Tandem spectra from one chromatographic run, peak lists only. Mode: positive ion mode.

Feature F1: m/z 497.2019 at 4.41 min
109.066 → 10,
212.160 → 8,
233.064 → 7,
260.096 → 10,
261.060 → 9,
261.114 → 100,
261.171 → 7,
262.126 → 6,
337.107 → 7,
437.105 → 7,
437.180 → 23,
438.201 → 7,
459.258 → 8,
497.206 → 40

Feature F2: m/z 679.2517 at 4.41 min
91.053 → 7,
181.082 → 6,
211.174 → 5,
227.151 → 5,
239.127 → 7,
287.154 → 5,
337.103 → 55,
338.089 → 9,
338.108 → 9,
353.213 → 5,
365.138 → 100,
366.138 → 14,
440.282 → 6,
445.255 → 7

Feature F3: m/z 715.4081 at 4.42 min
98.984 → 100,
116.999 → 3,
163.073 → 7,
167.113 → 3,
211.132 → 4,
239.139 → 51,
240.133 → 6,
241.141 → 4,
359.208 → 3,
477.177 → 4,
477.268 → 46,
478.252 → 10,
478.286 → 7,
479.278 → 4

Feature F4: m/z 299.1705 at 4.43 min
85.090 → 6,
98.985 → 100,
139.105 → 6,
140.116 → 6,
163.071 → 9,
181.084 → 6,
202.129 → 6,
239.069 → 6,
239.139 → 12,
252.924 → 6,
270.926 → 14,
282.199 → 6,
288.913 → 6,
299.167 → 7

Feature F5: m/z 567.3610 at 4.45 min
157.121 → 10,
173.125 → 11,
193.118 → 11,
211.132 → 100,
212.144 → 9,
229.142 → 19,
291.193 → 8,
293.209 → 23,
294.207 → 11,
295.223 → 8,
311.218 → 30,
313.235 → 8,
565.308 → 8,
565.376 → 15

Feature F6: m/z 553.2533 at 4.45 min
83.073 → 13,
149.059 → 100,
175.101 → 17,
187.097 → 16,
229.087 → 13,
270.918 → 18,
295.193 → 20,
315.119 → 54,
324.107 → 14,
337.105 → 28,
379.280 → 16,
473.281 → 14,
533.250 → 17,
551.326 → 26

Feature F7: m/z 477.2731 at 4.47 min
98.984 → 100,
116.998 → 12,
117.092 → 8,
163.075 → 19,
171.050 → 8,
181.123 → 8,
239.143 → 19,
246.142 → 7,
249.147 → 8,
261.120 → 10,
269.101 → 8,
441.301 → 7,
475.233 → 9,
477.274 → 13

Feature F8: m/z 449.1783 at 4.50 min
171.091 → 6,
183.140 → 5,
199.116 → 5,
203.125 → 10,
227.126 → 6,
241.150 → 10,
245.134 → 13,
246.150 → 7,
259.152 → 16,
261.148 → 7,
357.232 → 5,
429.248 → 13,
447.258 → 11,
449.178 → 100

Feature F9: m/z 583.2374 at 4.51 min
137.104 → 8,
153.097 → 8,
158.098 → 8,
163.074 → 21,
164.082 → 9,
261.151 → 9,
267.142 → 15,
337.107 → 9,
463.201 → 13,
465.201 → 9,
523.190 → 11,
581.296 → 11,
581.343 → 22,
583.234 → 100

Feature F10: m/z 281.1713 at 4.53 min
83.088 → 20,
98.986 → 70,
109.112 → 19,
116.999 → 15,
125.965 → 13,
151.108 → 15,
165.046 → 19,
181.154 → 21,
225.183 → 15,
254.986 → 17,
263.162 → 20,
263.202 → 27,
265.253 → 17,
281.175 → 100

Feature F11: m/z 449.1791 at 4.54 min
129.057 → 5,
137.057 → 4,
173.093 → 4,
193.118 → 5,
211.054 → 4,
233.075 → 4,
255.111 → 4,
259.152 → 5,
296.199 → 4,
391.208 → 4,
431.293 → 4,
447.222 → 6,
447.285 → 8,
449.179 → 100

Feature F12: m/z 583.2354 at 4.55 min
121.093 → 6,
163.081 → 6,
201.126 → 11,
267.152 → 10,
343.125 → 6,
403.173 → 7,
463.197 → 13,
464.168 → 7,
523.210 → 22,
580.341 → 10,
581.270 → 7,
581.306 → 13,
581.375 → 12,
583.243 → 100

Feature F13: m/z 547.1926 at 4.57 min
101.044 → 6,
166.128 → 7,
177.116 → 5,
227.116 → 8,
233.072 → 19,
253.133 → 6,
261.104 → 5,
309.150 → 6,
321.103 → 5,
337.106 → 100,
338.105 → 18,
339.101 → 5,
401.228 → 7,
545.346 → 5

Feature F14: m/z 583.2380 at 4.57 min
96.068 → 14,
161.093 → 12,
201.125 → 20,
267.156 → 21,
282.216 → 12,
291.202 → 13,
391.090 → 13,
418.765 → 14,
523.200 → 18,
524.207 → 24,
568.358 → 17,
580.310 → 12,
581.268 → 14,
583.239 → 100

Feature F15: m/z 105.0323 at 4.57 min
95.039 → 10,
105.033 → 100

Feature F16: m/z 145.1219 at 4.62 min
89.044 → 24,
103.070 → 4,
145.125 → 100

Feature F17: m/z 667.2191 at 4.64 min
89.060 → 59,
125.033 → 24,
190.127 → 28,
262.059 → 28,
320.142 → 25,
325.148 → 32,
326.209 → 43,
337.107 → 59,
351.209 → 26,
353.046 → 26,
353.096 → 100,
365.131 → 33,
437.195 → 24,
456.250 → 24

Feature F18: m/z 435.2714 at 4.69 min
177.165 → 62,
179.123 → 63,
183.104 → 56,
213.100 → 53,
229.140 → 82,
284.153 → 57,
286.239 → 68,
319.669 → 54,
330.144 → 52,
330.253 → 82,
399.233 → 55,
415.111 → 52,
433.202 → 55,
433.255 → 100

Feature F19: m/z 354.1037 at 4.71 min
89.064 → 24,
163.074 → 13,
179.115 → 34,
211.102 → 19,
225.087 → 16,
234.184 → 10,
240.136 → 15,
255.212 → 18,
261.176 → 12,
263.237 → 12,
277.228 → 14,
317.244 → 12,
335.073 → 15,
354.104 → 100

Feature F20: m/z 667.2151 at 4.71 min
179.089 → 8,
227.140 → 15,
335.236 → 8,
337.105 → 100,
337.203 → 10,
338.107 → 12,
353.103 → 88,
353.185 → 13,
354.097 → 11,
354.205 → 8,
527.216 → 8,
549.234 → 12,
609.264 → 17,
664.376 → 8

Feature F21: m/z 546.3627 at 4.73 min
89.063 → 7,
113.062 → 9,
192.058 → 8,
198.189 → 7,
203.187 → 8,
213.122 → 8,
221.982 → 8,
233.076 → 14,
263.145 → 9,
333.166 → 7,
337.058 → 10,
337.100 → 66,
544.215 → 9,
546.362 → 100

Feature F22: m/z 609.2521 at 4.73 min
168.075 → 5,
169.058 → 5,
190.049 → 5,
227.139 → 10,
247.120 → 5,
267.158 → 9,
305.170 → 7,
337.110 → 10,
369.164 → 10,
489.206 → 8,
549.232 → 16,
550.233 → 17,
607.356 → 7,
609.260 → 100

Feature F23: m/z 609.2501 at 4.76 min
227.134 → 6,
241.177 → 14,
267.130 → 6,
269.131 → 7,
299.212 → 6,
338.212 → 7,
365.124 → 7,
365.149 → 18,
489.200 → 12,
549.202 → 9,
550.242 → 13,
587.346 → 7,
607.307 → 9,
609.252 → 100

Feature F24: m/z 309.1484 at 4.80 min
95.091 → 95,
121.056 → 86,
147.044 → 95,
162.063 → 88,
175.021 → 89,
175.072 → 90,
209.109 → 79,
209.146 → 79,
235.042 → 100,
235.063 → 85,
249.136 → 85,
277.055 → 89,
283.096 → 82,
292.195 → 89

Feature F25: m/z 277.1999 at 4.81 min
127.115 → 16,
147.114 → 12,
171.134 → 100,
172.144 → 18,
193.096 → 14,
208.092 → 13,
217.159 → 12,
241.147 → 5,
247.067 → 18,
253.096 → 17,
258.168 → 6,
261.178 → 14,
261.192 → 16,
275.275 → 11

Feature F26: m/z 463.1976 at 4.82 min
131.063 → 22,
193.161 → 22,
227.119 → 39,
241.079 → 26,
243.081 → 23,
245.076 → 25,
261.109 → 26,
276.160 → 29,
347.112 → 100,
347.178 → 23,
425.125 → 27,
443.261 → 53,
461.205 → 25,
461.288 → 38

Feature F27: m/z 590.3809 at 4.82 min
125.069 → 17,
143.090 → 15,
203.130 → 16,
243.054 → 15,
245.134 → 18,
248.134 → 15,
291.110 → 17,
337.096 → 15,
359.103 → 15,
401.220 → 16,
456.242 → 16,
527.263 → 18,
571.346 → 15,
590.388 → 100

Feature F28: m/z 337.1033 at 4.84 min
127.096 → 3,
127.115 → 9,
171.137 → 100,
196.096 → 2,
296.996 → 2,
319.275 → 2,
321.228 → 16,
335.221 → 12,
335.266 → 3,
337.100 → 83

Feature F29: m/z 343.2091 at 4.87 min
95.093 → 4,
97.104 → 4,
105.035 → 28,
163.073 → 100,
164.077 → 12,
169.039 → 5,
179.063 → 10,
243.060 → 4,
252.158 → 5,
283.156 → 4,
293.047 → 5,
309.189 → 10,
325.204 → 4,
343.211 → 28

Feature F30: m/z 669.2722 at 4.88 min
171.144 → 16,
195.120 → 14,
245.151 → 12,
287.171 → 16,
337.107 → 11,
351.120 → 11,
355.237 → 16,
385.208 → 12,
395.191 → 12,
489.208 → 25,
549.214 → 24,
550.226 → 17,
609.249 → 22,
669.281 → 100

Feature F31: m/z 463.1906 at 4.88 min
89.061 → 9,
97.065 → 10,
133.094 → 9,
183.101 → 13,
189.127 → 11,
201.083 → 9,
212.138 → 11,
223.136 → 12,
243.087 → 12,
261.108 → 9,
275.173 → 9,
341.116 → 9,
341.161 → 16,
463.194 → 100

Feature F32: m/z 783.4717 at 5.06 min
171.115 → 1,
171.139 → 5,
172.144 → 2,
181.099 → 1,
243.134 → 1,
398.173 → 1,
601.264 → 1,
639.362 → 2,
721.248 → 1,
779.459 → 1,
780.485 → 1,
781.234 → 3,
781.334 → 5,
783.467 → 100

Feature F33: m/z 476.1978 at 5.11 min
105.037 → 47,
117.094 → 82,
133.079 → 14,
149.022 → 16,
149.042 → 34,
149.062 → 68,
163.078 → 89,
165.095 → 13,
191.120 → 14,
193.087 → 100,
194.075 → 16,
257.115 → 16,
341.094 → 37,
342.094 → 20

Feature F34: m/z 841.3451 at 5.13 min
153.071 → 5,
167.089 → 6,
279.175 → 7,
283.164 → 7,
339.145 → 6,
339.194 → 12,
361.135 → 6,
481.227 → 10,
601.208 → 6,
662.289 → 8,
781.281 → 16,
781.331 → 28,
782.339 → 11,
841.348 → 100

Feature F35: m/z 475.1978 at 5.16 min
90.061 → 28,
149.015 → 25,
163.073 → 100,
177.032 → 21,
183.074 → 22,
191.068 → 21,
233.086 → 49,
253.186 → 21,
261.088 → 23,
261.115 → 23,
303.073 → 23,
361.117 → 33,
473.104 → 21,
473.278 → 40

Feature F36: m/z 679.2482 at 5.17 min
163.075 → 5,
269.105 → 4,
337.103 → 53,
337.160 → 5,
338.107 → 6,
351.187 → 5,
353.256 → 5,
363.159 → 6,
365.135 → 100,
366.141 → 27,
367.134 → 6,
613.347 → 4,
619.257 → 5,
677.400 → 5

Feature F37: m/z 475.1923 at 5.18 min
133.100 → 9,
149.020 → 17,
163.023 → 9,
163.074 → 100,
175.109 → 11,
177.110 → 18,
206.087 → 9,
233.095 → 11,
234.080 → 12,
237.083 → 14,
263.173 → 10,
415.192 → 12,
473.201 → 10,
475.196 → 10

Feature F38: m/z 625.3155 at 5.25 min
149.061 → 16,
155.093 → 16,
291.192 → 28,
296.211 → 16,
335.211 → 21,
437.208 → 17,
462.379 → 15,
607.315 → 16,
621.980 → 32,
622.037 → 53,
623.001 → 30,
623.044 → 19,
623.435 → 19,
625.311 → 100

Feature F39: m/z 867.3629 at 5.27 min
191.016 → 8,
281.156 → 10,
305.196 → 8,
365.210 → 9,
426.210 → 8,
507.223 → 9,
509.258 → 8,
567.248 → 14,
687.254 → 8,
747.306 → 17,
807.337 → 30,
808.362 → 10,
848.508 → 8,
867.359 → 100

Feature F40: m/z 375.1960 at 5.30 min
149.060 → 54,
157.086 → 11,
163.071 → 25,
179.066 → 24,
201.148 → 12,
213.119 → 19,
231.127 → 21,
270.242 → 22,
343.164 → 14,
357.223 → 60,
358.209 → 13,
373.161 → 30,
373.202 → 12,
375.198 → 100

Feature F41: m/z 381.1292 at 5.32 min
98.985 → 6,
173.161 → 11,
197.152 → 8,
201.027 → 6,
221.110 → 5,
221.191 → 8,
247.135 → 6,
265.133 → 5,
300.105 → 7,
321.183 → 6,
331.196 → 6,
365.300 → 10,
379.116 → 13,
381.124 → 100

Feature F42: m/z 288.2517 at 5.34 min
106.086 → 32,
134.088 → 3,
135.115 → 3,
155.146 → 2,
185.116 → 2,
204.983 → 2,
211.184 → 3,
226.140 → 5,
226.213 → 100,
227.130 → 3,
227.172 → 2,
227.215 → 27,
239.108 → 3,
243.154 → 2

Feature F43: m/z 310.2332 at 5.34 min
107.075 → 59,
150.965 → 72,
151.112 → 65,
153.095 → 49,
163.072 → 55,
175.111 → 78,
193.122 → 77,
195.094 → 60,
197.124 → 50,
205.158 → 71,
210.996 → 62,
273.171 → 100,
291.199 → 58,
292.209 → 53

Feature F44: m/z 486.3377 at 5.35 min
109.093 → 72,
185.150 → 79,
215.158 → 72,
247.201 → 100,
273.098 → 77,
277.103 → 74,
293.142 → 86,
295.198 → 68,
299.223 → 68,
345.156 → 68,
370.221 → 77,
443.163 → 74,
484.187 → 67,
484.323 → 85

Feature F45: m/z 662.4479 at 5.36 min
199.175 → 3,
217.109 → 3,
261.132 → 8,
262.130 → 2,
305.150 → 3,
305.170 → 3,
333.286 → 3,
335.185 → 2,
349.184 → 3,
351.205 → 3,
354.262 → 6,
355.255 → 3,
369.184 → 5,
662.445 → 100

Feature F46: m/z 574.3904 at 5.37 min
189.114 → 14,
199.174 → 14,
227.115 → 34,
245.135 → 24,
261.110 → 48,
262.114 → 14,
337.102 → 38,
363.122 → 15,
365.141 → 31,
369.223 → 23,
415.239 → 16,
557.322 → 20,
558.327 → 16,
574.393 → 100

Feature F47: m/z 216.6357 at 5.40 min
105.003 → 47,
105.033 → 100,
143.115 → 26,
160.963 → 31,
179.000 → 12,
197.000 → 22,
215.018 → 50

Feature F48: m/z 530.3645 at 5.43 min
129.043 → 2,
172.116 → 2,
177.175 → 2,
200.093 → 2,
214.065 → 2,
217.130 → 2,
245.133 → 3,
371.156 → 2,
374.217 → 2,
375.217 → 2,
426.827 → 2,
515.041 → 2,
515.348 → 2,
530.364 → 100

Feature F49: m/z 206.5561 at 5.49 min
105.036 → 100,
106.010 → 9,
160.953 → 11,
160.998 → 16,
197.013 → 10

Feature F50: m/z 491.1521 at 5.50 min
105.034 → 95,
106.039 → 15,
149.060 → 62,
160.997 → 17,
197.015 → 21,
215.024 → 16,
334.098 → 100,
335.108 → 30,
345.061 → 15,
371.078 → 36,
372.085 → 15,
475.107 → 41,
476.070 → 16,
489.255 → 17

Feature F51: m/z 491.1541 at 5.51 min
105.035 → 22,
135.060 → 18,
149.058 → 23,
160.990 → 44,
172.127 → 17,
267.046 → 17,
285.063 → 29,
334.089 → 100,
345.069 → 21,
363.080 → 20,
371.086 → 44,
389.062 → 22,
475.101 → 43,
476.110 → 22

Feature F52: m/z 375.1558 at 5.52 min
105.035 → 8,
127.078 → 5,
143.106 → 4,
149.059 → 100,
149.873 → 5,
150.039 → 4,
150.062 → 11,
226.218 → 12,
264.233 → 4,
268.267 → 4,
296.174 → 4,
315.131 → 5,
355.194 → 4,
359.249 → 5

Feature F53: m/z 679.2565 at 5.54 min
227.123 → 3,
263.239 → 6,
337.051 → 10,
337.104 → 71,
337.272 → 4,
338.108 → 14,
339.114 → 4,
355.290 → 4,
363.119 → 3,
364.116 → 5,
365.059 → 4,
365.134 → 100,
365.233 → 4,
366.141 → 21

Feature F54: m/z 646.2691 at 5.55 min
149.062 → 53,
150.064 → 16,
169.100 → 11,
193.122 → 10,
227.122 → 15,
315.066 → 15,
315.110 → 36,
329.175 → 19,
333.167 → 11,
333.199 → 20,
335.202 → 23,
337.105 → 100,
433.199 → 10,
587.258 → 14

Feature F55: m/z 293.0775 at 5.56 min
139.059 → 11,
181.116 → 4,
195.091 → 11,
209.107 → 6,
215.021 → 5,
232.147 → 4,
243.130 → 9,
247.157 → 9,
273.259 → 3,
275.200 → 17,
291.038 → 7,
291.154 → 6,
291.212 → 11,
293.079 → 100

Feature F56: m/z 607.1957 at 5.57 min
156.088 → 7,
169.128 → 7,
334.185 → 6,
337.038 → 16,
337.104 → 100,
338.099 → 18,
365.137 → 13,
366.129 → 7,
428.323 → 7,
604.103 → 7,
605.185 → 7,
605.307 → 7,
605.377 → 15,
605.427 → 7

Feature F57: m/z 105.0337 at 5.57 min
95.044 → 14,
105.034 → 100

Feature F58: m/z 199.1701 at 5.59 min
92.059 → 4,
95.085 → 6,
155.144 → 4,
164.109 → 3,
176.982 → 3,
183.083 → 5,
199.167 → 100

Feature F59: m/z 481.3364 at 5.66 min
127.117 → 5,
132.100 → 5,
199.118 → 7,
199.170 → 100,
200.173 → 17,
253.142 → 41,
254.146 → 7,
270.108 → 5,
285.071 → 7,
321.125 → 7,
331.251 → 6,
377.228 → 5,
453.185 → 5,
478.281 → 5

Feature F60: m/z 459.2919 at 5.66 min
125.089 → 7,
177.108 → 6,
199.168 → 11,
200.140 → 6,
231.132 → 5,
234.071 → 6,
261.188 → 6,
275.035 → 5,
277.046 → 5,
285.151 → 6,
292.135 → 5,
304.173 → 6,
333.142 → 5,
459.291 → 100

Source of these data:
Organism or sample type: Homo sapiens
MS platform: maXis
Treatment: decomposition of donor body outdoors
Method: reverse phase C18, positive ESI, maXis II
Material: skin swab
Clinical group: deceased
Extract: 80% methanol
Data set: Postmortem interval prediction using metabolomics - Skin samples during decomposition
